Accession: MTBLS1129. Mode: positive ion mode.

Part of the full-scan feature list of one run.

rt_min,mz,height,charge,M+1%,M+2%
6.36,561.424,3.5e3,-,-,-
6.36,399.252,2.1e4,-,-,-
6.36,488.583,5.9e3,-,-,-
6.36,367.338,4.6e3,-,-,-
6.37,516.386,1.8e4,1,26,-
6.37,408.291,8.5e3,-,-,-
6.37,509.285,6.8e3,1,31,-
6.37,437.198,4.7e3,-,-,-
6.37,472.361,2.6e4,-,-,-
6.37,315.180,4.8e3,-,-,-
6.37,784.573,3.9e3,-,-,-
6.37,399.773,3.5e3,-,-,-
6.38,383.278,2.4e4,-,-,-
6.38,271.154,9.4e3,1,18,-
6.38,465.260,5.9e3,-,-,-
6.38,405.463,4.9e3,-,-,-
6.38,236.999,4.3e3,-,-,-
6.38,227.127,3.6e3,-,-,-
6.38,377.206,3.6e3,-,-,-
6.38,449.502,3.4e3,-,-,-
6.38,428.334,2.3e4,1,23,-
6.38,384.306,1.0e4,1,22,-
6.38,356.279,5.0e3,-,-,-
6.39,317.209,1.7e4,1,19,-
6.39,473.265,1.3e4,1,23,-
6.39,531.267,7.5e3,-,-,-
6.39,217.104,4.1e3,-,-,-
6.39,507.291,3.4e3,-,-,-
6.39,143.996,1.4e4,-,-,-
6.39,184.002,9.0e3,-,-,-
6.39,255.942,8.3e3,-,-,-
6.39,547.232,8.1e3,1,27,-
6.39,272.933,5.5e3,-,-,-
6.39,463.263,4.1e3,-,-,-
6.39,160.986,3.8e3,-,-,-
6.40,142.976,2.3e4,-,-,-
6.40,110.008,1.2e4,-,-,-
6.40,337.273,1.1e4,1,27,-
6.40,128.018,6.4e3,-,-,-
6.40,627.530,4.8e3,-,-,-
6.40,198.939,4.7e3,-,-,-
6.40,277.216,4.6e3,-,-,-
6.40,399.766,4.3e3,-,-,-
6.40,165.045,3.6e3,-,-,-
6.40,125.083,4.8e3,-,-,-
6.40,327.250,4.6e3,-,-,-
6.40,231.907,4.5e3,-,-,-
6.40,232.927,4.4e3,-,-,-
6.41,239.966,6.4e3,-,-,-
6.42,284.333,1.5e4,-,-,-
6.42,470.383,9.6e3,-,-,-
6.42,669.421,6.8e3,-,-,-
6.43,284.330,1.5e4,1,21,-
6.43,536.227,5.5e3,-,-,-
6.43,268.636,4.8e3,-,-,-
6.43,586.240,3.3e3,-,-,-
6.44,251.642,1.1e4,2,45,-
6.44,459.243,9.3e3,-,-,-
6.44,278.604,6.4e3,-,-,-
6.44,301.610,5.8e3,2,33,-
6.44,713.436,3.3e3,-,-,-
6.44,480.705,1.3e4,-,-,-
6.44,457.202,9.2e3,1,25,-
6.45,539.278,7.6e3,2,54,-
6.45,308.294,7.0e3,-,-,-
6.45,309.629,3.4e3,-,-,-
6.45,280.095,3.3e3,-,-,-
6.45,498.232,9.7e3,-,-,-
6.45,372.345,8.2e3,1,25,-
6.46,629.312,2.5e4,1,27,-
6.46,528.362,1.1e4,-,-,-
6.46,257.598,7.9e3,-,-,-
6.46,331.125,7.5e3,-,-,-
6.46,512.313,5.5e3,2,86,-
6.46,757.920,3.5e3,2,81,-
6.46,478.277,2.4e4,2,47,-
6.46,184.073,1.3e4,-,-,-
6.46,314.642,1.1e4,2,44,-
6.46,533.839,9.5e3,2,38,-
6.46,955.544,8.8e3,1,49,-
6.46,323.130,8.8e3,-,-,-
6.46,240.099,7.7e3,-,-,-
6.46,290.640,7.6e3,-,-,-
6.46,669.414,6.2e3,-,-,-
6.46,645.283,4.9e3,-,-,-
6.47,289.658,2.2e4,-,-,-
6.47,623.296,1.9e4,1,28,-
6.47,544.757,1.3e4,-,-,-
6.47,282.652,1.0e4,-,-,-
6.47,590.329,1.0e4,1,39,29
6.47,552.319,9.3e3,2,60,-
6.47,373.872,7.3e3,3,62,-
6.47,524.157,7.0e3,-,-,-
6.47,802.001,6.9e3,1,44,-
6.47,271.650,6.8e3,-,-,-
6.47,280.959,6.3e3,-,-,-
6.47,288.141,3.4e3,-,-,-
6.47,591.797,3.3e3,-,-,-
6.47,997.584,1.8e4,1,51,-
6.47,491.311,1.4e4,2,75,-
6.47,474.230,1.3e4,-,-,-
6.47,420.286,1.2e4,-,-,-
6.47,273.667,9.7e3,2,29,-
6.47,510.287,8.5e3,2,61,-
6.47,230.638,7.6e3,2,45,-
6.47,508.285,6.7e3,2,52,-
6.47,539.238,6.6e3,-,-,-
6.47,331.621,6.0e3,-,-,-
6.47,770.958,5.7e3,2,85,-
6.47,550.313,5.0e3,1,52,-
6.47,805.001,4.9e3,2,108,-
6.47,458.269,4.8e3,-,-,-
6.47,479.208,4.7e3,-,-,-
6.47,435.225,4.7e3,-,-,-
6.47,583.815,4.3e3,-,-,-
6.47,981.609,3.6e3,-,-,-
6.47,836.500,3.5e3,2,102,-
6.48,439.793,1.3e4,-,-,-
6.48,417.236,1.2e4,1,22,-
6.48,913.530,9.2e3,1,41,-
6.48,518.774,8.9e3,-,-,-
6.48,494.216,6.7e3,1,39,44
6.48,251.152,6.2e3,-,-,-
6.48,717.944,6.1e3,2,78,-
6.48,770.967,5.3e3,2,92,-
6.48,477.776,5.0e3,-,-,-
6.48,628.289,4.9e3,-,-,-
6.48,736.916,4.8e3,2,81,-
6.48,288.642,4.8e3,-,-,-
6.48,439.896,4.0e3,-,-,-
6.48,395.254,4.0e3,-,-,-
6.48,578.275,3.5e3,1,45,-
6.48,159.946,3.3e3,-,-,-
6.48,456.220,1.7e4,-,-,-
6.48,260.658,1.4e4,-,-,-
6.48,644.261,7.5e3,-,-,-
6.48,364.261,7.1e3,-,-,-
6.48,612.318,5.7e3,1,38,-
6.48,451.211,5.1e3,-,-,-
6.48,476.745,4.7e3,-,-,-
6.48,507.284,4.6e3,-,-,-
6.49,506.275,7.5e3,-,-,-
6.49,645.276,5.3e3,1,46,-
6.49,147.037,3.4e3,-,-,-
6.50,625.390,7.6e3,-,-,-
6.50,725.550,4.3e3,1,45,-
6.50,236.999,3.6e3,-,-,-
6.50,780.550,5.5e3,-,-,-
6.50,564.300,4.0e3,-,-,-
6.50,530.323,3.7e3,-,-,-
6.50,806.562,3.2e3,1,40,-
6.51,284.296,2.4e4,-,-,-
6.51,321.210,1.8e4,-,-,-
6.51,332.333,1.6e4,-,-,-
6.51,198.940,1.4e4,-,-,-
6.51,101.950,1.3e4,-,-,-
6.51,231.910,1.0e4,-,-,-
6.51,151.034,8.4e3,-,-,-
6.51,319.194,7.7e3,-,-,-
6.52,594.350,8.6e3,-,-,-
6.52,428.335,6.6e3,-,-,-
6.52,548.372,6.3e3,1,35,-
6.52,516.388,3.4e3,-,-,-
6.52,519.262,3.5e3,-,-,-
6.53,305.662,7.7e3,2,34,-
6.53,363.317,6.1e3,-,-,-
6.53,414.359,4.3e3,1,33,-
6.53,502.290,2.6e4,1,23,-
6.54,300.994,7.7e3,1,20,-
6.54,406.274,1.6e4,1,23,-
6.54,468.308,7.1e3,1,21,-
6.54,362.237,5.5e3,-,-,-
6.54,331.629,3.3e3,-,-,-
6.55,399.177,8.9e3,-,-,-
6.55,301.141,5.8e3,-,-,-
6.56,371.101,5.1e3,1,36,27
6.56,355.071,4.2e3,-,-,-
6.56,82.018,4.1e3,-,-,-
6.56,411.093,2.1e4,1,38,21
6.56,283.261,1.6e4,-,-,-
6.56,184.002,8.0e3,-,-,-
6.56,355.067,4.9e3,-,-,-
6.57,167.013,9.5e3,-,-,-
6.57,255.945,7.1e3,-,-,-
6.57,231.907,4.0e3,-,-,-
6.58,326.377,8.3e3,1,26,-
6.59,229.139,5.1e3,-,-,-
6.59,126.989,3.6e3,-,-,-
6.60,478.331,3.2e3,-,-,-
6.61,414.356,8.2e3,1,22,-
6.62,502.262,2.6e4,1,22,-
6.62,524.296,7.3e3,-,-,-
6.62,358.366,6.4e3,1,25,46
6.62,270.605,5.4e3,-,-,-
6.62,565.255,4.2e3,1,28,-
6.62,483.291,3.6e3,-,-,-
6.62,482.229,6.7e3,-,-,-
6.62,243.644,6.5e3,1,25,-
6.62,570.241,3.5e3,-,-,-
6.62,658.472,3.4e3,-,-,-
6.63,292.300,6.9e3,1,25,-
6.63,489.361,6.5e3,-,-,-
6.63,443.247,5.3e3,-,-,-
6.63,261.127,3.6e3,-,-,-
6.63,530.360,4.8e3,-,-,-
6.63,430.387,4.2e3,1,28,-
6.63,632.327,4.1e3,-,-,-
6.63,285.674,3.3e3,-,-,-
6.64,506.359,2.5e4,1,25,-
6.64,293.662,2.4e4,2,30,-
6.64,570.351,1.7e4,1,26,-
6.64,272.659,6.2e3,-,-,-
6.64,614.447,4.1e3,-,-,-
6.64,301.071,3.9e3,-,-,-
6.64,780.521,6.6e3,-,-,-
6.65,253.633,5.4e3,2,29,-
6.65,490.290,5.0e3,-,-,-
6.66,255.945,6.7e3,-,-,-
6.66,239.966,5.7e3,-,-,-
6.66,406.264,5.1e3,-,-,-
6.67,594.305,6.7e3,-,-,-
6.67,316.629,3.7e3,-,-,-
6.67,274.656,2.6e4,2,30,-
6.67,736.483,6.7e3,1,44,-
6.67,117.959,3.7e3,-,-,-
6.68,255.942,6.3e3,-,-,-
6.68,510.585,3.7e3,-,-,-
6.68,810.599,3.4e3,-,-,-
6.68,360.360,6.7e3,-,-,-
6.68,283.661,5.0e3,-,-,-
6.68,237.002,3.6e3,-,-,-
6.69,692.459,7.1e3,1,39,-
6.70,343.224,6.5e3,1,29,-
6.70,150.101,3.6e3,-,-,-
6.70,350.325,2.6e4,1,21,-
6.70,151.096,8.9e3,-,-,-
6.70,394.350,5.6e3,-,-,-
6.70,389.222,4.2e3,-,-,-
6.70,722.506,4.0e3,1,43,23
6.71,284.226,1.9e4,1,10,-
6.71,349.294,1.8e4,-,-,-
6.71,292.296,6.3e3,1,25,-
6.71,389.217,4.1e3,-,-,-
6.72,487.299,9.5e3,-,-,-
6.72,482.237,6.3e3,-,-,-
6.72,489.356,5.6e3,-,-,-
6.72,252.136,8.8e3,-,-,-
6.72,245.635,6.5e3,-,-,-
6.72,783.567,6.2e3,-,-,-
6.72,482.229,5.8e3,-,-,-
6.72,441.204,4.7e3,-,-,-
6.72,520.233,3.8e3,1,33,46
6.73,426.356,1.0e4,-,-,-
6.73,648.429,6.1e3,1,38,-
6.73,474.294,5.4e3,1,33,-
6.73,678.479,4.4e3,1,44,-
6.73,472.358,3.7e3,-,-,-
6.73,447.219,3.7e3,-,-,-
6.73,490.260,3.3e3,-,-,-
6.74,634.451,6.3e3,1,36,-
6.75,394.363,5.8e3,1,30,-
6.75,229.139,4.4e3,-,-,-
6.76,590.424,7.0e3,1,35,-
6.77,255.945,6.3e3,-,-,-
6.77,604.405,5.7e3,1,36,-
6.77,134.117,5.3e3,-,-,-
6.78,255.942,6.1e3,-,-,-
6.79,677.336,8.4e3,1,37,-
6.79,546.399,7.4e3,1,32,-
6.79,494.317,6.2e3,1,18,-
6.79,490.327,2.2e4,1,27,5
6.79,394.268,1.0e4,1,28,-
6.79,783.574,6.7e3,-,-,-
6.79,399.769,6.6e3,-,-,-
6.80,536.371,9.7e3,-,-,-
6.80,560.378,5.0e3,-,-,-
6.80,372.281,3.4e3,-,-,-
6.80,337.104,4.3e3,-,-,-
6.81,502.370,4.6e3,1,26,-
6.81,472.395,8.9e3,1,30,-
6.81,463.301,4.5e3,-,-,-
6.81,788.617,4.3e3,-,-,-
6.83,419.277,5.5e3,-,-,-
6.83,126.990,3.7e3,-,-,-
6.83,360.362,2.0e4,1,27,-
6.84,516.356,4.6e3,1,27,-
6.85,474.294,1.0e4,1,25,-
6.85,428.584,8.7e3,-,-,-
6.85,450.354,8.7e3,1,23,-
6.85,245.635,8.3e3,-,-,-
6.85,313.271,6.5e3,1,22,-
6.85,523.230,4.6e3,-,-,-
6.85,447.217,4.3e3,1,20,-
6.85,722.514,3.9e3,1,54,39
6.86,324.288,1.0e4,1,24,-
6.86,346.270,9.3e3,1,26,-
6.86,574.390,5.5e3,1,30,-
6.86,507.266,4.7e3,1,39,-
6.86,523.237,4.1e3,-,-,-
6.87,370.269,4.6e3,-,-,-
6.87,197.916,3.4e3,-,-,-
6.88,504.306,1.6e4,1,22,-
6.88,260.638,1.3e4,-,-,-
6.88,255.945,7.1e3,-,-,-
6.88,520.272,6.0e3,-,-,-
6.88,285.241,6.8e3,-,-,-
6.88,261.133,5.8e3,-,-,-
6.88,477.230,5.0e3,-,-,-
6.89,427.304,4.3e3,-,-,-
6.89,472.359,3.9e3,-,-,-
6.89,362.244,3.6e3,-,-,-
6.89,375.249,1.0e4,1,18,-
6.89,353.268,8.7e3,-,-,-
6.89,450.285,5.1e3,-,-,-
6.89,756.558,3.7e3,-,-,-
6.90,104.107,2.5e4,-,-,-
6.90,490.328,7.4e3,-,-,-
6.90,608.321,7.0e3,1,32,-
6.90,524.607,3.7e3,-,-,-
6.91,281.662,2.5e4,2,31,-
6.91,312.361,6.5e3,-,-,-
6.92,229.142,4.8e3,-,-,-
6.93,337.103,4.2e3,1,20,-
6.93,383.207,3.4e3,-,-,-
6.94,400.377,6.2e3,1,31,-
6.94,184.003,6.2e3,-,-,-
6.95,244.110,7.6e3,-,-,-
6.95,399.769,7.1e3,-,-,-
6.95,431.255,1.5e4,1,25,-
6.95,337.273,7.6e3,1,28,-
6.95,169.025,4.0e3,-,-,-
6.95,582.368,3.2e3,-,-,-
6.96,471.246,1.4e4,-,-,-
6.96,487.212,1.3e4,1,22,-
6.96,225.911,1.0e4,-,-,-
6.96,115.963,8.7e3,-,-,-
6.96,261.130,5.0e3,-,-,-
6.96,309.203,9.1e3,-,-,-
6.96,478.328,7.7e3,-,-,-
6.96,362.237,3.5e3,-,-,-
6.97,343.283,4.7e3,-,-,-
6.97,297.238,3.6e3,-,-,-
6.97,587.461,3.8e3,1,43,-
6.98,480.404,7.4e3,1,34,-
6.98,577.520,4.0e3,1,46,-
6.98,413.266,4.8e3,-,-,-
6.98,229.139,4.7e3,-,-,-
6.99,387.206,2.2e4,1,21,-
6.99,180.109,5.6e3,-,-,-
7.00,171.103,1.0e4,2,18,-
7.00,191.618,8.4e3,2,25,-
7.00,627.532,7.8e3,-,-,-
7.00,628.379,4.8e3,1,37,-
7.00,404.196,3.4e3,-,-,-
7.00,441.187,8.4e3,1,21,-
7.00,425.426,6.1e3,-,-,-
7.00,450.290,4.4e3,-,-,-
7.00,325.235,3.9e3,-,-,-
7.01,101.950,1.4e4,-,-,-
7.01,198.939,1.4e4,-,-,-
7.01,338.342,1.0e4,-,-,-
7.01,231.908,8.8e3,-,-,-
7.01,151.034,7.2e3,-,-,-
7.02,566.275,1.2e4,1,43,-
7.02,448.291,1.2e4,-,-,-
7.02,726.562,9.6e3,1,25,-
7.02,550.387,6.9e3,1,32,-
7.02,403.233,5.2e3,-,-,-
7.02,588.256,5.0e3,-,-,-
7.02,302.616,4.6e3,-,-,-
7.02,583.261,4.4e3,-,-,-
7.02,329.161,4.1e3,-,-,-
7.02,529.254,3.7e3,-,-,-
7.02,867.542,3.5e3,-,-,-
7.02,572.368,3.4e3,-,-,-
7.02,538.244,1.6e4,1,27,43
7.02,269.643,1.6e4,-,-,-
7.02,411.762,1.2e4,2,46,-
7.02,518.256,1.0e4,-,-,-
7.02,421.269,9.0e3,1,23,-
7.02,443.251,4.2e3,-,-,-
7.02,279.612,3.5e3,-,-,-
7.02,828.547,3.3e3,-,-,-
7.02,495.238,3.3e3,-,-,-
7.03,482.837,2.0e4,1,50,-
7.03,370.368,2.0e4,1,23,-
7.03,461.264,1.8e4,1,23,13
7.03,310.311,1.5e4,-,-,-
7.03,432.787,8.9e3,2,44,-
7.03,500.241,7.0e3,-,-,-
7.03,963.635,6.1e3,1,49,-
7.03,504.534,6.0e3,-,-,-
7.03,311.307,4.2e3,-,-,-
7.03,483.945,4.2e3,-,-,-
7.03,493.810,3.8e3,-,-,-
7.03,520.769,3.7e3,-,-,-
7.03,752.522,3.4e3,-,-,-
7.03,464.535,3.4e3,-,-,-
7.03,273.163,8.5e3,-,-,-
7.03,541.291,6.6e3,1,37,-
